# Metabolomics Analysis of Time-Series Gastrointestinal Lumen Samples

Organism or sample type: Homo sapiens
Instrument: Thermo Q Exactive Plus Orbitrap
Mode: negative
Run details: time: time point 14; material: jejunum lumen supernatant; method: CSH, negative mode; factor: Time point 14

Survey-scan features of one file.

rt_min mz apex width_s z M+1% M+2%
5.43 114.935 1.1e5 6 - - -
5.43 196.024 1.0e5 3 - - -
5.44 336.909 1.2e5 4 - - -
5.45 439.282 1.9e5 2 1 24 -
5.45 508.348 1.8e5 2 - - -
5.45 484.329 1.2e5 10 - - -
5.45 288.908 2.3e5 4 - - -
5.45 262.020 1.9e5 9 - - -
5.46 212.048 1.7e5 7 - - -
5.47 135.034 2.5e5 9 - - -
5.47 215.081 1.0e5 4 - - -
5.48 447.217 1.3e5 4 - - -
5.48 445.220 2.6e5 4 - - -
5.49 1173.756 3.0e5 2 1 89 -
5.50 212.058 7.5e5 101 - - -
5.50 649.459 5.2e5 4 1 29 25
5.50 116.024 1.4e5 4 - - -
5.50 201.024 1.1e5 10 - - -
5.51 674.507 5.0e5 4 - - -
5.51 792.575 2.4e5 4 1 43 -
5.52 212.128 1.1e6 3 - - -
5.52 463.376 2.5e5 4 - - -
5.53 673.503 1.1e6 4 - - -
5.53 533.420 1.0e6 4 1 43 -
5.53 947.805 9.3e5 2 1 71 29
5.53 118.349 9.1e5 4 - - -
5.53 1175.774 7.7e5 4 1 89 45
5.53 431.388 7.7e5 4 1 35 -
5.53 536.394 6.1e5 4 - - -
5.53 118.352 4.4e5 4 - - -
5.53 212.055 4.1e5 6 - - -
5.53 516.404 4.0e5 3 1 20 -
5.53 118.600 3.0e5 4 - - -
5.53 855.779 2.2e5 4 - - -
5.53 477.360 2.2e5 4 - - -
5.53 467.365 2.0e5 4 - - -
5.53 479.357 1.8e5 3 - - -
5.53 659.487 1.7e5 4 - - -
5.53 269.248 1.7e5 2 - - -
5.53 127.344 1.5e5 4 - - -
